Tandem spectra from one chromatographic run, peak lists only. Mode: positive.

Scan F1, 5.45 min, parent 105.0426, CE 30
s, above 50% of base peak: 53.9304; 61.8867; 79.9365; 84.9224

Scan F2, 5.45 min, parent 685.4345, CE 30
s, above 50% of base peak: 685.4350

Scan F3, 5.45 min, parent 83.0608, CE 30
s, above 50% of base peak: 83.0609
w, below 15%: 56.0501

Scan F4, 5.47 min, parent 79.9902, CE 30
s, above 50% of base peak: 53.0392
m, 15-50%: 53.0028

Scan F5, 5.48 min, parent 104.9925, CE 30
s, above 50% of base peak: 63.0528; 63.9734; 64.0614; 79.0545; 91.8597; 94.1063

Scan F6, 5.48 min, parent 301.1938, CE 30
s, above 50% of base peak: 172.0790
w, below 15%: 156.1019

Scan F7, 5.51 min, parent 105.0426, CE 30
s, above 50% of base peak: 66.2711; 80.3583; 87.3014; 94.3118; 97.9569

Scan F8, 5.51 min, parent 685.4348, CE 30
s, above 50% of base peak: 685.4347
w, below 15%: 670.4105

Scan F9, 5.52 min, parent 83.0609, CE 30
s, above 50% of base peak: 83.0609
w, below 15%: 56.0501

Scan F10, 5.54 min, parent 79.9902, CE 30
s, above 50% of base peak: 53.0392

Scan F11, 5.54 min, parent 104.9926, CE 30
s, above 50% of base peak: 50.9116; 67.0284; 86.0616; 86.1224

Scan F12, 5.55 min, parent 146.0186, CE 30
s, above 50% of base peak: 61.0113; 86.0969
m, 15-50%: 50.9004; 58.9501; 72.0024; 104.9925; 119.1509

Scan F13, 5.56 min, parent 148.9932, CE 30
s, above 50% of base peak: 107.9670
m, 15-50%: 88.0221; 89.0254; 121.0287

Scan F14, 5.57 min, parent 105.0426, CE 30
s, above 50% of base peak: 52.9477; 53.9589; 60.0814; 62.9363

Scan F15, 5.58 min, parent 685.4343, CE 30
s, above 50% of base peak: 685.4346
w, below 15%: 670.4119

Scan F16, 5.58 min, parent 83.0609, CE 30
s, above 50% of base peak: 83.0609
w, below 15%: 56.0501

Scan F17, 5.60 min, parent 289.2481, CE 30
s, above 50% of base peak: 200.1643

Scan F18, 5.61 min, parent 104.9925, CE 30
s, above 50% of base peak: 56.9362; 79.0547

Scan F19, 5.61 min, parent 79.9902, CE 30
s, above 50% of base peak: 53.0393
m, 15-50%: 74.0971; 77.0777

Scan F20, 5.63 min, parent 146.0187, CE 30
s, above 50% of base peak: 86.0968
m, 15-50%: 61.0112; 67.9692; 98.0230; 119.1551; 122.9694

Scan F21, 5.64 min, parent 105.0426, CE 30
s, above 50% of base peak: 71.7760; 75.3383; 92.6529

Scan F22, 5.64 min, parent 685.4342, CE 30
s, above 50% of base peak: 685.4345

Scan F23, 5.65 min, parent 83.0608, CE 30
s, above 50% of base peak: 83.0609
w, below 15%: 56.0501

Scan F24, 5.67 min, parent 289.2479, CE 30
s, above 50% of base peak: 200.1643

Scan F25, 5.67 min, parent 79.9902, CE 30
s, above 50% of base peak: 53.0392; 61.0407; 65.9758

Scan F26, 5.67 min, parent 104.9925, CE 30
s, above 50% of base peak: 51.9699; 52.0136; 59.9141; 61.0848

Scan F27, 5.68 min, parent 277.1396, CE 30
s, above 50% of base peak: 148.0248

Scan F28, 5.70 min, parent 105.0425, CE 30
s, above 50% of base peak: 55.8561; 56.4834; 72.6182

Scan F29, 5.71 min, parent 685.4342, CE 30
s, above 50% of base peak: 685.4348

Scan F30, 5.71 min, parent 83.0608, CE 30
s, above 50% of base peak: 83.0609
w, below 15%: 55.0549; 56.0501

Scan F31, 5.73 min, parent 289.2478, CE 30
s, above 50% of base peak: 200.1643

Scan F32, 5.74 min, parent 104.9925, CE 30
s, above 50% of base peak: 70.0415; 80.0386; 99.9795

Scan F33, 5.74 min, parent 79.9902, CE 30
s, above 50% of base peak: 53.0392

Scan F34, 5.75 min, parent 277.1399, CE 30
s, above 50% of base peak: 148.0248

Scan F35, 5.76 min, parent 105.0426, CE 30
s, above 50% of base peak: 69.0003; 70.9478; 72.8974

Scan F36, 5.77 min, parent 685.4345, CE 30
s, above 50% of base peak: 685.4346
w, below 15%: 670.4097

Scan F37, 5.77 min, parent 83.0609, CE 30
s, above 50% of base peak: 83.0609
w, below 15%: 55.0549; 56.0501

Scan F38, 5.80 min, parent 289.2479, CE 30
s, above 50% of base peak: 200.1644

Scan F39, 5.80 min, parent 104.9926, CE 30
s, above 50% of base peak: 56.8889; 60.0813; 67.9001

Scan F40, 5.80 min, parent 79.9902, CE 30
s, above 50% of base peak: 53.0392
m, 15-50%: 67.9892

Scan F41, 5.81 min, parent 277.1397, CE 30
s, above 50% of base peak: 148.0249
w, below 15%: 188.0561

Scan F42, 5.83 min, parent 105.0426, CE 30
s, above 50% of base peak: 54.0258; 60.0814

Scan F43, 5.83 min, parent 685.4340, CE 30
s, above 50% of base peak: 685.4350
w, below 15%: 670.4135

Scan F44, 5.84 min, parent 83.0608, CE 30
s, above 50% of base peak: 83.0609
w, below 15%: 56.0502

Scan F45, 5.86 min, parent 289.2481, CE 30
s, above 50% of base peak: 200.1643

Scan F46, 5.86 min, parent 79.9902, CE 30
s, above 50% of base peak: 53.0393
m, 15-50%: 57.9765

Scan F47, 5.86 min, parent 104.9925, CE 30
s, above 50% of base peak: 61.0848; 90.0996; 100.9651

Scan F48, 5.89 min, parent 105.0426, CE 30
s, above 50% of base peak: 50.9217; 60.0815; 63.9439; 87.9781

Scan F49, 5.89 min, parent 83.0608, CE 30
s, above 50% of base peak: 83.0609
w, below 15%: 56.0501

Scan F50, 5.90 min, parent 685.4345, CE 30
s, above 50% of base peak: 685.4349
w, below 15%: 670.4092

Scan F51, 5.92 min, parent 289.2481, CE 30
s, above 50% of base peak: 200.1644

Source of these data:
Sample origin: Mus musculus
Mass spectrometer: Thermo Q Exactive HF-X Orbitrap
Sample: material: Liver; method: HILIC positive mode; treatment: fed (control); extract: acetonitrile/methanol/water 4/4/2; genotype: wild type
Data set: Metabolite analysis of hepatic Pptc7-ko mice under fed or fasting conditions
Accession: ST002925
